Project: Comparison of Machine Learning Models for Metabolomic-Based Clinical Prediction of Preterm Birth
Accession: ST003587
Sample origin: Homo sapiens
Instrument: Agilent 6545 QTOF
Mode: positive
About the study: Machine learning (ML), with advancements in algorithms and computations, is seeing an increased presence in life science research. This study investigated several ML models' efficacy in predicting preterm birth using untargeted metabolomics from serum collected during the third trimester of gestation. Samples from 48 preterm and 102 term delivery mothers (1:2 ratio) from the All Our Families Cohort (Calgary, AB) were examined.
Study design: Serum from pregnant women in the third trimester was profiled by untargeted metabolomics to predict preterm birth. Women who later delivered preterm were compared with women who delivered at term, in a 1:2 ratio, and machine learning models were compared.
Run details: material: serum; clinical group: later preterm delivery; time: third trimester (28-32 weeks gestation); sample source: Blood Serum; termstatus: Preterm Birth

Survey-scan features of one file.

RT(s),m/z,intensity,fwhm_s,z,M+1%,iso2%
255,705.393,2.5e3,10,1,33,-
255,723.402,1.3e3,11,1,36,-
255,353.490,1.0e3,3,3,60,-
256,463.529,2.7e3,3,3,63,-
256,347.899,2.0e3,3,2,24,-
256,348.149,1.4e3,3,-,-,-
256,694.789,8.1e2,3,2,81,-
256,422.204,5.8e2,3,-,-,-
256,686.807,2.4e3,3,2,69,-
256,450.880,2.1e3,3,3,64,-
256,434.518,1.4e3,4,3,64,-
256,668.361,1.1e3,10,1,46,-
256,769.435,9.2e2,7,1,59,-
256,727.436,8.9e2,13,-,-,-
256,326.141,8.7e2,3,-,-,-
256,258.169,6.0e2,3,-,-,-
256,233.126,6.0e2,3,-,-,-
256,653.369,2.7e3,17,-,-,-
256,765.417,2.1e3,9,1,44,-
256,203.139,1.9e3,3,-,-,-
256,643.291,1.4e3,3,2,60,-
256,303.156,1.4e3,3,-,-,-
256,712.387,8.7e2,10,-,-,-
256,697.798,6.4e2,3,-,-,-
257,768.848,1.4e3,4,2,70,-
257,950.518,9.9e2,9,1,61,-
257,179.154,9.3e2,3,-,-,-
257,651.273,6.6e2,3,2,51,-
257,889.513,6.2e2,11,-,-,-
257,162.127,5.7e2,6,-,-,-
257,208.094,1.8e3,3,-,-,-
257,177.052,1.4e3,4,-,-,-
257,206.079,8.8e2,3,-,-,-
257,421.869,7.1e2,3,-,-,-
257,326.391,5.2e2,4,-,-,-
257,186.149,3.2e3,3,1,10,-
257,314.216,1.6e3,3,-,-,-
257,714.401,8.0e2,16,-,-,-
257,215.023,5.2e2,8,-,-,-
258,245.135,1.5e3,4,-,-,-
258,297.189,1.1e3,3,-,-,-
258,169.086,8.8e2,7,-,-,-
258,269.098,6.2e2,7,-,-,-
258,135.080,6.0e2,3,-,-,-
258,273.130,2.0e3,3,-,-,-
258,738.421,1.2e3,25,1,32,-
258,191.068,2.1e3,4,-,-,-
258,552.314,2.0e3,6,-,-,-
258,194.115,1.7e3,3,-,-,-
258,267.119,9.9e2,6,-,-,-
258,372.220,9.8e2,10,-,-,-
258,441.738,6.6e2,12,-,-,-
258,154.123,6.0e2,3,-,-,-
258,450.743,5.5e2,15,-,-,-
258,743.429,5.3e2,13,-,-,-
259,513.267,7.1e2,11,-,-,-
259,574.357,7.1e2,6,-,-,-
259,432.279,1.5e3,3,-,-,-
259,224.126,1.0e3,6,-,-,-
259,254.174,6.5e2,4,-,-,-
259,853.466,5.4e2,16,-,-,-
259,313.152,6.3e2,4,-,-,-
259,170.096,5.9e2,4,-,-,-
260,456.248,2.1e3,3,1,26,-
260,782.447,1.1e3,16,-,-,-
260,419.756,1.7e3,12,-,-,-
260,125.071,1.6e3,3,-,-,-
260,400.219,1.6e3,15,-,-,-
260,923.526,1.6e3,11,1,26,-
260,123.091,5.2e2,17,-,-,-
260,737.419,3.4e3,20,-,-,-
260,196.050,2.6e3,3,-,-,-
260,755.311,2.0e3,3,2,61,-
260,251.124,1.6e3,4,1,21,-
260,386.203,1.6e3,4,1,25,-
260,165.102,1.4e3,4,-,-,-
260,779.431,1.1e3,17,1,48,-
260,214.105,1.0e3,3,-,-,-
260,507.195,9.8e2,3,-,-,-
260,198.046,8.1e2,4,-,-,-
260,774.284,5.5e2,3,2,78,-
260,386.142,5.5e2,3,-,-,-
261,376.906,2.9e3,4,-,-,-
261,752.303,2.5e3,3,2,69,-
261,763.294,8.2e2,4,2,81,-
261,430.747,8.0e2,12,-,-,-
261,922.524,3.4e3,8,-,-,-
261,876.485,1.8e3,14,1,45,-
261,418.229,8.0e2,15,-,-,-
261,380.899,6.0e2,2,-,-,-
261,781.445,2.9e3,15,-,-,-
261,496.549,1.1e3,3,3,84,-
261,766.301,7.4e2,3,2,75,-
261,507.529,6.3e2,4,-,-,-
261,380.648,6.0e2,4,-,-,-
261,377.408,5.1e2,4,-,-,-
262,247.141,1.5e3,3,-,-,-
262,412.219,5.9e2,12,-,-,-
262,114.091,2.0e3,4,-,-,-
262,816.461,1.4e3,12,-,-,-
262,139.075,2.7e3,6,-,-,-
262,427.754,9.8e2,10,-,-,-
262,207.062,8.1e2,15,-,-,-
262,402.198,5.1e2,11,-,-,-
263,862.496,2.8e3,11,1,23,-
263,248.125,2.0e3,3,-,-,-
263,583.309,1.1e3,6,-,-,-
263,620.340,9.5e2,19,1,46,-
263,420.258,9.4e2,10,2,40,-
263,243.120,9.1e2,10,-,-,-
263,246.022,6.4e2,3,-,-,-
263,823.455,5.5e2,18,1,55,-
263,253.104,3.1e3,8,-,-,-
263,303.140,2.9e3,7,1,12,-
263,166.122,1.2e3,3,-,-,-
263,161.057,9.4e2,3,-,-,-
263,825.469,8.6e2,18,-,-,-
263,125.015,7.0e2,3,-,-,-
263,447.734,6.6e2,11,-,-,-
263,333.150,5.2e2,4,-,-,-
263,451.213,8.0e2,3,-,-,-
263,555.313,8.0e2,20,-,-,-
263,438.739,7.8e2,10,-,-,-
263,428.255,6.3e2,9,-,-,-
263,624.335,5.2e2,9,-,-,-
264,721.389,9.7e2,5,-,-,-
264,584.265,6.1e2,8,-,-,-
264,441.246,5.5e2,4,-,-,-
264,173.108,9.8e2,4,-,-,-
264,486.280,1.2e3,13,-,-,-
264,235.070,1.1e3,3,-,-,-
264,330.226,5.2e2,8,-,-,-
265,506.277,1.1e3,13,1,29,-
265,380.253,6.7e2,4,-,-,-
265,528.289,6.2e2,12,-,-,-
265,237.068,5.2e2,3,-,-,-
265,377.175,9.5e2,3,-,-,-
265,361.182,9.3e2,4,-,-,-
265,300.179,6.8e2,4,-,-,-
265,505.871,6.3e2,4,3,88,-
265,750.321,6.3e2,3,2,63,-
265,739.329,2.0e3,4,2,79,-
265,303.166,1.2e3,13,-,-,-
265,109.101,1.0e3,5,-,-,-
266,169.120,1.5e3,3,-,-,-
266,609.789,1.2e3,4,2,55,-
266,231.089,9.8e2,3,-,-,-
266,497.773,8.4e2,12,-,-,-
266,172.133,5.1e2,2,-,-,-
266,223.093,3.2e3,6,1,13,-
266,663.382,1.4e3,7,-,-,-
266,69.070,1.1e3,3,-,-,-
266,283.114,8.2e2,4,-,-,-
266,183.101,6.1e2,5,-,-,-
266,749.381,9.2e2,4,-,-,-
266,516.758,7.7e2,4,2,58,-
266,486.783,6.8e2,11,2,61,-
266,503.268,5.3e2,13,-,-,-
267,892.512,1.8e3,16,-,-,-
267,746.419,1.7e3,10,1,50,17
267,171.099,1.1e3,4,-,-,-
267,685.419,5.1e2,10,-,-,-
267,193.084,2.2e3,5,-,-,-
267,506.778,5.9e2,14,-,-,-
267,253.153,5.6e2,5,-,-,-
267,191.068,1.9e3,4,-,-,-
267,242.149,9.6e2,3,-,-,-
267,649.368,6.0e2,15,-,-,-
267,343.216,5.9e2,7,2,45,-
267,512.287,5.8e2,20,-,-,-
268,893.515,9.5e2,16,-,-,-
268,927.528,8.0e2,14,-,-,-
268,832.459,5.9e2,4,1,54,-
268,973.564,2.0e3,12,1,24,-
268,258.131,1.7e3,8,-,-,-
268,285.130,1.0e3,4,-,-,-
268,494.274,8.9e2,10,2,51,-
268,936.537,5.6e2,16,1,52,-
268,222.109,5.5e2,5,-,-,-
268,291.167,5.5e2,2,-,-,-
268,475.290,1.9e3,13,2,57,-
268,257.099,1.8e3,4,-,-,-
268,476.301,1.4e3,4,-,-,-
268,204.099,6.5e2,5,-,-,-
269,207.099,1.3e3,8,-,-,-
269,987.561,8.3e2,30,1,54,-
269,254.174,7.4e2,5,-,-,-
269,331.171,6.2e2,4,-,-,-
269,255.119,1.5e3,8,-,-,-
269,808.830,7.6e2,4,2,78,-
269,433.279,6.0e2,5,-,-,-
269,251.088,5.1e2,14,-,-,-
269,407.224,2.0e3,4,1,19,-
269,126.091,9.7e2,4,-,-,-
269,849.489,9.4e2,26,-,-,-
270,341.216,1.6e3,3,-,-,-
270,185.128,1.2e3,3,-,-,-
270,190.085,7.9e2,3,-,-,-
270,242.091,7.7e2,5,-,-,-
270,195.112,7.0e2,2,-,-,-
270,179.067,6.8e2,5,-,-,-
270,583.824,5.4e2,17,-,-,-
270,254.136,5.3e2,3,-,-,-
270,174.128,2.6e3,6,1,12,-
270,344.193,1.6e3,5,1,19,-
270,175.075,1.0e3,4,-,-,-
270,286.200,9.8e2,3,-,-,-
270,774.449,6.8e2,15,-,-,-
270,483.789,6.5e2,9,-,-,-
270,460.285,5.9e2,21,-,-,-
270,505.271,7.1e2,12,2,60,-
271,848.487,2.0e3,23,-,-,-
271,258.242,1.2e3,3,-,-,-
271,156.081,3.1e3,5,-,-,-
271,552.806,1.7e3,13,2,82,-
271,541.815,1.0e3,12,2,67,-
271,922.522,1.1e3,4,-,-,-
271,694.379,7.1e2,11,-,-,-
271,890.502,6.4e2,30,-,-,-
272,186.112,6.0e2,3,-,-,-
272,608.340,2.4e3,22,-,-,-
272,959.555,1.3e3,25,-,-,-
272,731.408,8.3e2,16,-,-,-
272,504.278,5.4e2,19,-,-,-
272,172.097,5.4e2,4,-,-,-
272,530.824,1.6e3,10,2,60,-
272,666.381,9.0e2,20,-,-,-
272,559.813,6.1e2,13,-,-,-
272,558.802,5.6e2,11,-,-,-
273,192.099,3.2e3,3,-,-,-
273,986.572,1.6e3,17,-,-,-
273,511.287,1.4e3,21,-,-,-
273,561.810,1.3e3,13,2,76,-
273,101.060,6.8e2,7,-,-,-
273,561.307,5.4e2,13,-,-,-
273,857.487,9.8e2,11,1,66,-
273,549.807,7.0e2,12,-,-,-
273,166.086,8.1e2,5,-,-,-
273,170.118,7.9e2,5,-,-,-
273,152.070,6.5e2,3,-,-,-
273,301.151,5.2e2,3,-,-,-
273,565.282,5.2e2,4,-,-,-
274,210.110,2.0e3,4,-,-,-
274,269.099,1.5e3,4,-,-,-
274,253.140,5.8e2,4,-,-,-
274,470.262,5.1e2,6,-,-,-
274,248.125,3.6e3,3,1,13,-
274,538.822,8.4e2,12,-,-,-
274,294.690,2.1e3,4,2,36,-
274,229.105,1.6e3,6,-,-,-
274,617.345,1.4e3,14,2,61,-
274,249.109,7.0e2,4,-,-,-
274,568.320,5.4e2,12,-,-,-
275,695.333,8.3e2,5,1,45,-
275,560.805,8.2e2,12,-,-,-
275,213.073,6.5e2,6,-,-,-
275,261.109,5.7e2,4,-,-,-
275,224.127,1.8e3,3,-,-,-
275,313.664,1.2e3,5,2,38,-
275,608.842,1.1e3,13,2,88,-
275,597.850,6.5e2,11,-,-,-
275,550.307,6.0e2,14,-,-,-
275,358.209,2.8e3,4,1,15,-
275,217.143,1.4e3,3,-,-,-
275,513.268,6.8e2,3,-,-,-
275,482.291,5.1e2,9,-,-,-
276,225.110,1.7e3,5,-,-,-
276,196.095,1.5e3,3,-,-,-
276,960.556,7.7e2,26,-,-,-
276,145.133,6.0e2,2,-,-,-
276,520.330,5.7e2,3,-,-,-
276,323.122,5.1e2,5,-,-,-
276,985.570,2.6e3,17,-,-,-
276,273.130,1.1e3,7,-,-,-
276,123.081,9.8e2,7,-,-,-
276,616.341,8.1e2,15,-,-,-
276,605.341,7.3e2,13,-,-,-
276,476.268,6.6e2,14,-,-,-
276,283.164,5.6e2,3,-,-,-
276,201.111,5.1e2,4,-,-,-
276,199.131,1.9e3,3,-,-,-
276,212.071,1.6e3,3,-,-,-
276,615.346,7.1e2,23,-,-,-
276,111.080,5.5e2,9,-,-,-
277,586.357,1.4e3,14,-,-,-
277,129.091,5.7e2,12,-,-,-
277,614.339,5.2e2,15,2,56,-
277,402.235,2.8e3,4,1,22,-
277,347.166,1.9e3,7,1,20,-
277,58.065,6.4e2,3,-,-,-
277,515.818,5.3e2,15,-,-,-
277,209.078,2.2e3,5,-,-,-
277,663.874,1.5e3,13,1,51,-
277,481.275,1.0e3,5,-,-,-
277,239.070,9.4e2,3,-,-,-
277,527.313,5.7e2,15,-,-,-
278,331.209,2.0e3,3,-,-,-
278,117.549,1.6e3,4,-,-,-
278,150.089,1.4e3,4,-,-,-
278,642.392,9.6e2,12,-,-,-
278,104.043,8.4e2,3,-,-,-
278,968.554,6.8e2,12,1,76,-
278,239.088,2.4e3,4,1,13,-
278,128.107,1.2e3,4,-,-,-
278,586.859,1.0e3,11,-,-,-
278,211.143,2.1e3,3,-,-,-
279,221.078,6.6e2,5,-,-,-
279,805.449,6.0e2,15,-,-,-
279,97.065,6.0e2,7,-,-,-
279,451.249,1.0e3,4,-,-,-
279,475.323,9.5e2,3,-,-,-
279,777.449,7.7e2,24,-,-,-
279,694.893,6.7e2,13,2,103,-
279,234.123,1.4e3,3,-,-,-
279,673.381,1.0e3,13,-,-,-
279,652.883,8.2e2,11,-,-,-
279,205.083,6.4e2,11,-,-,-
279,532.303,6.2e2,12,-,-,-
279,139.075,6.0e2,3,-,-,-
279,660.874,5.9e2,12,-,-,-
280,469.277,1.3e3,6,1,37,-
280,664.377,1.3e3,15,-,-,-
280,689.398,5.5e2,10,-,-,-
280,842.476,7.5e2,16,-,-,-
280,183.063,2.0e3,3,-,-,-
280,385.242,1.4e3,3,-,-,-
280,243.113,1.4e3,4,1,25,-
280,641.892,1.1e3,12,1,44,-
280,679.391,6.6e2,15,-,-,-
280,212.098,6.3e2,5,-,-,-
280,430.230,5.7e2,5,-,-,-
281,719.409,2.3e3,17,-,-,-
281,265.104,1.0e3,11,-,-,-
281,233.114,8.8e2,4,-,-,-
281,697.424,8.3e2,15,-,-,-
281,623.355,5.9e2,22,-,-,-
281,205.044,5.4e2,4,-,-,-
281,400.219,6.8e2,4,-,-,-
281,279.119,5.4e2,7,-,-,-
281,750.928,6.5e2,12,-,-,-
281,465.281,5.4e2,16,-,-,-
281,795.405,5.2e2,7,-,-,-
282,286.237,2.8e3,3,1,17,-
282,727.908,7.1e2,10,-,-,-
282,888.516,6.1e2,28,-,-,-
282,708.916,5.3e2,14,-,-,-
282,217.143,2.4e3,3,1,17,-
282,350.224,2.0e3,11,2,43,-
282,699.441,1.6e3,12,1,36,-
282,672.879,1.3e3,13,1,33,-
282,719.910,1.2e3,12,2,81,-
282,622.355,1.2e3,21,-,-,-
282,806.460,8.2e2,15,-,-,-
282,670.881,7.8e2,12,-,-,-
282,420.294,7.3e2,3,-,-,-
282,137.054,7.1e2,3,-,-,-
282,885.515,5.5e2,15,-,-,-
282,953.543,5.3e2,14,-,-,-
282,211.058,5.1e2,4,-,-,-
282,163.549,1.8e3,3,2,22,-
282,261.156,1.6e3,3,-,-,-
282,127.074,9.7e2,6,-,-,-
282,369.198,8.4e2,13,2,49,-
282,671.875,8.2e2,15,2,75,-
282,531.801,8.0e2,10,-,-,-
282,291.080,7.1e2,3,-,-,-
282,183.032,6.1e2,3,-,-,-
282,283.007,5.8e2,3,-,-,-
282,250.143,5.6e2,3,-,-,-
282,771.941,5.1e2,14,-,-,-
283,283.151,2.0e3,6,-,-,-
283,189.052,8.1e2,4,-,-,-
283,143.036,7.1e2,5,-,-,-
283,716.408,6.5e2,16,-,-,-
283,244.085,6.1e2,4,-,-,-
283,285.005,6.0e2,3,-,-,-
283,221.113,5.7e2,9,-,-,-
283,213.073,5.2e2,4,-,-,-
283,471.736,1.6e3,4,2,58,-
283,728.413,1.6e3,12,2,72,-
283,784.449,1.3e3,12,2,49,-
283,112.533,7.0e2,3,-,-,-
283,697.927,6.9e2,12,-,-,-
283,679.885,5.8e2,13,2,105,-
283,775.444,1.5e3,13,-,-,-
283,587.337,8.8e2,13,1,43,-
283,726.414,8.0e2,15,2,79,-
283,103.054,7.4e2,3,-,-,-
283,753.456,6.3e2,14,-,-,-
283,916.520,5.6e2,21,-,-,-
283,642.877,5.5e2,4,-,-,-
284,335.135,1.9e3,3,1,20,-
284,727.411,9.8e2,14,-,-,-
284,211.131,5.6e2,6,-,-,-
284,301.161,5.3e2,8,-,-,-
284,564.355,5.2e2,2,-,-,-
284,238.180,1.8e3,4,1,24,-
284,831.479,1.1e3,13,-,-,-
284,453.738,7.7e2,5,-,-,-
284,734.423,6.9e2,21,2,47,-
